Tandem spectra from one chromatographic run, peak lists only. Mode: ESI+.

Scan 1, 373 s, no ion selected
816.6193:100
692.5668:99
834.7784:59
806.7495:58
832.6688:57
693.5588:42
817.9430:31
808.9973:29
804.9018:29
807.8013:27
818.8784:26
750.6951:23
723.3338:22
775.7899:21
814.7772:19
749.7006:17
817.2285:17
793.3666:17
788.6948:17
778.8333:16
819.8892:14
808.4218:12
776.8333:12
790.9327:11
809.5000:11
789.5001:11
820.9418:10
713.1674:10

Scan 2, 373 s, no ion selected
692.5833:100
816.7298:82
806.6755:63
832.6776:48
818.6547:46
834.6966:44
817.8087:35
833.7709:29
694.4195:27
805.6584:27
789.9167:20
815.7743:19
820.7209:18
749.6547:17
693.5967:17
790.7960:16
821.6323:13
829.1667:13
804.7701:13
835.8405:12
877.7512:12
819.8605:12
831.6783:12
792.5101:11
762.8061:11
750.7233:11
808.9121:10
736.5836:10

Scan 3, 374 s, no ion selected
806.7574:100
816.6896:78
692.4523:62
832.6671:44
693.5610:37
817.8668:33
807.7396:33
819.5533:32
818.6845:30
820.3515:29
821.9543:27
805.6298:24
694.5259:22
833.8333:19
802.6700:17
834.7295:16
753.4208:13
836.8701:13
778.5866:13
835.9745:12
682.6673:12
822.9180:11
804.6635:10
867.5835:10
790.7500:10
791.8351:9
732.5833:9
777.0833:9

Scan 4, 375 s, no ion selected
692.5634:100
816.7463:98
693.7048:83
806.7451:71
791.4193:70
820.6981:45
749.5511:34
834.9475:33
803.7249:30
818.8061:30
779.5606:29
734.6701:29
817.8777:29
694.5471:26
605.1667:25
762.4182:24
804.8675:24
808.8456:23
788.8475:20
835.8347:19
831.8679:19
807.6539:16
777.4830:16
809.9086:14
813.0007:13
750.5833:13
819.9183:13
775.8346:12

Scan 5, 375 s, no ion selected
816.7866:100
692.5632:87
817.7855:55
806.7184:45
834.7648:39
792.7687:36
785.9177:30
835.8632:24
820.9754:21
807.6409:19
830.5892:18
818.7485:17
706.1683:16
691.4211:16
778.5009:15
819.9001:15
791.8334:15
750.8309:14
726.2507:13
833.6578:13
695.4334:12
693.6278:12
723.7501:11
734.8641:11
603.2513:11
736.5048:11
814.7302:11
747.0054:10

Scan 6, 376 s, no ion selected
816.7248:100
692.5784:78
818.7214:35
817.6896:33
834.7551:32
807.6963:24
806.7841:21
804.7504:16
734.7372:16
835.6502:16
819.5709:15
693.5867:14
814.6583:13
832.6801:12
815.6804:12
776.0731:12
791.0933:11
735.9174:10
780.4330:9
820.5728:9
830.6684:9
789.6298:9
751.9169:8
833.9021:8
809.5005:8
784.5055:8
694.4996:6
805.9172:6

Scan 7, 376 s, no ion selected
692.6537:100
816.8568:55
817.8495:55
806.9355:40
833.5919:38
821.7571:34
693.6669:33
790.7219:32
832.6491:31
834.6113:26
818.7632:26
815.5372:25
734.5826:24
835.8461:22
804.6821:21
807.7887:18
805.8970:17
802.8502:14
820.6320:13
793.5596:13
778.9052:12
751.7512:12
808.8121:11
788.6198:10
622.2500:10
837.0302:9
791.7647:9
767.4167:9

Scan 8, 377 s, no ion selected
692.5644:100
816.6882:68
806.8030:56
749.5589:53
817.7325:53
693.6783:51
818.7067:42
804.5949:40
820.7690:37
805.7534:34
832.8414:25
735.5493:24
793.8815:23
691.3314:20
790.7956:18
834.7181:13
694.8206:13
808.6675:13
819.7270:12
807.7858:12
835.8719:11
676.9233:7
795.7504:7
833.5172:7
828.1849:7
751.9167:6
770.4170:6
787.5837:5

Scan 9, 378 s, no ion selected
692.6792:100
816.6630:61
818.8115:41
806.7132:40
693.5701:38
834.6100:37
807.9732:33
817.6047:30
778.5398:29
836.7501:26
691.6981:24
795.4336:20
832.6716:19
779.6686:18
808.8614:16
722.4185:15
809.6937:14
805.7500:13
835.7650:13
694.5893:13
733.4329:13
815.7703:13
678.4180:12
821.9072:12
803.8333:12
820.8667:11
819.8069:10
751.6240:10

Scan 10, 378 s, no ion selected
816.7489:100
692.4318:79
818.7650:62
817.7711:58
820.7528:44
832.6320:42
806.6681:40
693.5588:39
819.7485:27
796.7708:25
807.7990:25
804.6536:15
833.8571:15
691.5184:11
814.9167:10
792.6667:9
808.7038:9
767.9210:9
823.0833:9
777.5566:9
782.5854:8
695.0000:7
749.0875:7
849.5883:7
835.9111:7
779.6667:7
749.8552:7
834.6719:7

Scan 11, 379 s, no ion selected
816.6402:100
834.6441:82
692.6181:80
832.7516:53
806.6191:44
820.7964:31
693.5193:30
750.6096:28
807.7848:24
819.8290:23
628.6673:22
788.7035:21
873.2500:19
833.9491:19
848.8741:16
835.9711:16
615.5005:16
719.7511:15
818.0534:15
790.9636:15
803.7618:15
821.5736:14
822.6342:14
818.8989:13
792.8085:13
804.9395:13
805.5844:12
609.6712:12

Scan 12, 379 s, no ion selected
692.5115:100
816.7879:69
693.6277:36
806.5793:36
834.6832:28
832.7411:22
817.6151:18
819.6813:16
791.9369:13
818.8221:11
789.6290:11
808.7545:10
805.7521:9
814.7642:7
790.7956:7
807.7919:6
804.7591:6
874.5833:6
775.8336:5
695.5086:5
762.7500:5
833.9081:5
821.0000:5
845.0076:4
781.5833:4
836.9167:4
777.5845:4
816.0010:4

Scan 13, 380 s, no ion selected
692.5367:100
816.7220:66
806.7440:36
818.7897:24
819.6635:23
817.6451:19
805.8213:19
693.7381:19
834.6703:18
820.7685:17
804.7594:16
790.5876:15
832.9280:12
833.6658:11
792.6375:9
793.7215:8
678.5793:8
798.1848:8
778.8436:7
836.9318:7
749.5793:7
808.0186:7
795.6668:6
815.9257:6
745.5861:6
721.5953:6
810.3353:5
807.5073:5

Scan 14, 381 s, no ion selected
692.5691:100
816.7800:63
806.6602:51
818.6401:45
834.7641:40
833.8509:36
817.6848:34
808.7982:33
832.6698:32
791.6134:31
693.4619:25
814.7532:21
821.7176:18
804.8592:17
788.5461:16
809.9264:14
822.6699:14
751.6312:13
790.7501:11
787.7507:10
805.9311:10
807.6866:10
773.5002:9
734.4667:9
802.9167:8
803.8081:8
707.7512:7
775.6672:7

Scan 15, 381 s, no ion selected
692.4866:100
816.6918:69
806.7228:43
832.6639:40
818.5842:32
834.5712:27
817.6597:25
790.7260:16
813.9714:15
804.6496:14
694.5696:13
819.7968:13
693.5002:13
835.7222:12
733.6846:12
821.7151:12
807.8462:12
767.5000:11
723.6458:10
791.8121:10
778.0948:10
811.8342:10
789.8336:9
843.0038:9
820.6570:8
859.5833:7
722.6917:7
833.6818:7

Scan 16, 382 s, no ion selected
692.5692:100
816.6626:54
818.7602:47
691.9369:31
834.8410:28
817.7925:25
820.8719:19
833.6851:19
693.5957:19
804.5596:19
815.2324:19
790.7593:18
830.6934:18
806.6484:17
832.8526:17
788.6425:16
809.1727:14
835.8788:13
805.8104:12
820.0723:12
802.6508:11
773.6674:7
780.0303:7
762.8002:6
750.3349:6
807.6851:5
836.7635:5
657.5833:5

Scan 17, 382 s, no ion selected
692.6169:100
816.6835:84
693.5337:54
806.7806:39
788.7020:36
820.6356:25
817.7483:24
832.5926:23
834.7517:19
821.8811:14
808.9662:14
750.7823:14
807.7941:14
790.7362:14
734.7495:13
818.8732:12
819.8389:11
792.8336:10
815.6774:10
809.6501:9
719.2517:9
835.8715:9
793.9175:8
778.6831:8
834.0109:8
814.7764:6
795.7502:6
773.4167:5

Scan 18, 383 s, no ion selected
816.6898:100
692.5073:87
817.8195:51
832.5820:33
806.7805:25
818.8002:21
834.8039:20
808.8123:18
820.7983:16
819.6681:16
734.5794:12
788.8210:12
693.7732:12
778.6760:10
805.8289:10
790.7502:9
836.7580:9
777.7910:9
828.8970:9
821.8200:8
830.9888:8
750.5031:7
835.6185:7
694.6826:7
749.7110:6
716.5840:6
814.8556:6
693.1712:5

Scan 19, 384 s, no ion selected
692.5596:100
806.6176:60
816.7138:54
818.7747:39
832.6633:38
834.5700:34
817.5280:28
807.8173:24
805.7743:21
820.6997:21
693.3975:20
818.1309:17
833.7944:15
790.7934:14
804.8157:14
819.6254:13
603.4180:12
788.9819:11
735.5869:10
830.6749:10
789.9153:10
821.9573:8
772.5103:8
779.6420:8
793.7460:7
777.6667:7
633.4180:6
693.9174:6

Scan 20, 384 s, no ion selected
692.5969:100
832.7597:77
818.6940:51
806.8492:46
817.6382:45
816.8220:45
750.5204:39
734.6514:36
834.7438:32
806.0798:31
693.5763:29
820.9495:26
820.4071:26
822.6573:22
821.7784:21
694.6235:21
814.3721:21
802.6624:21
815.9111:18
808.8703:18
831.7803:18
685.0881:16
774.7512:15
788.8622:15
833.7159:14
844.5000:13
778.6157:13
776.9175:13

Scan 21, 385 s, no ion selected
816.7982:100
692.5267:46
818.7813:39
806.6420:39
817.8022:33
693.5032:25
777.6889:23
834.6985:22
802.7978:17
790.9720:16
832.8316:14
819.7651:14
659.2731:13
778.6774:12
820.7885:10
763.7085:10
788.0512:9
664.6667:9
767.7500:8
673.4167:8
734.8640:7
753.0049:7
792.0705:7
805.8356:7
836.9489:7
833.7649:6
762.7037:5
723.5833:5

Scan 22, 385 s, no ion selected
692.6375:100
817.8275:73
816.7205:60
806.8030:49
807.5902:44
832.7392:38
693.5808:33
694.6235:30
834.7639:29
837.9752:22
702.9167:21
767.6639:21
818.8295:20
898.4174:20
643.1461:20
734.8577:19
833.6909:18
820.8121:18
792.9474:17
836.9167:17
804.7186:16
802.5840:16
835.8143:15
814.5528:14
713.4225:14
680.7526:13
831.9167:12
790.5373:11

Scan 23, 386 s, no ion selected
692.6087:100
693.6365:97
808.7619:65
816.3395:55
817.0038:49
835.7383:47
818.6492:42
834.6508:41
832.6541:40
806.7379:40
820.7869:39
750.8014:32
817.8120:31
788.5324:26
791.8845:23
819.7961:18
792.8302:18
795.5094:18
748.8333:16
653.5013:15
617.4186:15
734.8885:15
706.4185:13
733.6667:13
790.7432:12
778.6078:12
697.4183:11
723.2815:11

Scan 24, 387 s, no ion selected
692.6196:100
816.7380:63
817.6261:47
806.6827:40
818.8180:35
693.5892:33
820.8307:28
804.8309:24
691.6436:18
832.7266:17
790.6862:17
819.5735:16
807.8573:16
815.8464:14
694.5005:13
715.7441:12
676.8340:11
814.8996:11
788.8360:11
803.8738:9
778.9744:9
866.5004:9
657.4213:8
834.5646:8
833.5298:7
835.7098:7
749.5833:6
734.5923:5

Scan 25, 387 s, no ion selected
692.6577:100
817.7273:96
816.6838:90
818.7284:72
788.7766:62
834.7913:60
792.5475:47
806.9480:46
791.9575:44
819.6765:42
832.8509:37
821.7711:35
808.7877:35
693.6246:35
805.6958:35
790.7629:34
806.4247:34
804.6411:32
793.4354:28
835.9529:26
833.7098:26
777.6676:23
831.7319:20
750.6834:19
807.5530:17
762.8493:16
809.5027:15
846.7339:14

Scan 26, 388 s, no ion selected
692.6094:100
816.7989:77
807.6594:60
817.7850:44
835.8513:27
693.6050:24
832.6873:22
751.7957:22
806.7784:22
808.4315:21
790.8417:21
819.8627:19
694.6942:16
818.8135:15
778.8563:15
820.9156:15
787.5842:13
647.4169:13
821.8037:12
795.8018:12
836.9437:12
833.9804:11
791.6144:10
850.8292:9
645.5870:8
789.0000:8
861.7503:8
834.8062:7

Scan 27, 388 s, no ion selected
692.5473:100
816.7548:94
817.8347:68
834.7045:59
693.6146:52
819.7404:51
807.5581:49
806.7078:48
820.8289:36
790.7379:32
815.9290:29
833.7268:27
803.0839:24
832.7471:20
791.3348:20
836.8735:19
694.7788:18
721.6667:17
843.7169:17
835.9196:16
789.8348:15
814.7440:15
715.2507:15
810.5836:13
691.7500:12
822.6669:11
818.8681:10
767.2557:9

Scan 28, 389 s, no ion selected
692.6635:100
816.7256:93
806.5566:77
832.6990:53
818.8582:44
693.5794:41
834.8235:37
817.6901:35
833.6018:25
795.6230:24
815.8550:23
778.5050:19
819.7228:19
694.5745:18
835.8503:17
807.7980:17
637.6688:16
843.7995:15
894.5851:13
836.7903:12
810.7703:12
831.5839:11
623.9168:11
887.0835:10
646.4597:9
767.4990:9
792.6013:9
820.9014:8

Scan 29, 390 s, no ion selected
692.5706:100
816.7860:82
693.6276:50
806.6467:45
817.7756:44
834.8000:35
819.4639:26
832.8998:20
792.7908:20
835.6755:18
820.6260:12
795.8499:12
836.7308:12
807.8163:11
751.6669:10
632.5833:9
815.9171:9
837.9180:8
765.1667:8
603.0009:8
818.7928:7
830.5690:7
788.9145:7
783.7610:7
694.7015:7
735.7547:6
749.6667:6
761.7521:6

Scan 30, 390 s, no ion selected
816.8480:100
818.8943:95
692.6374:94
817.7402:82
693.4800:46
806.7774:41
834.7837:31
832.7725:26
835.6259:22
820.7774:22
804.8456:20
691.4170:18
766.0007:18
792.9515:17
790.0018:16
805.6546:15
807.9631:15
795.7935:15
787.8344:12
734.8246:11
767.6560:11
811.8362:11
848.7500:10
778.6761:10
790.6420:10
814.7500:10
819.9377:10
691.9800:9

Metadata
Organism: Mus musculus
MS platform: TSQ Altis
Study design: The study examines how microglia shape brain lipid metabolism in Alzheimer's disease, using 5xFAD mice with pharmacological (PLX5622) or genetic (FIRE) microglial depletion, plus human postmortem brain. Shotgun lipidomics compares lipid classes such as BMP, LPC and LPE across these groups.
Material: cerebrum (brain)
Treatment: control diet (OpenStandard Diet)
Sample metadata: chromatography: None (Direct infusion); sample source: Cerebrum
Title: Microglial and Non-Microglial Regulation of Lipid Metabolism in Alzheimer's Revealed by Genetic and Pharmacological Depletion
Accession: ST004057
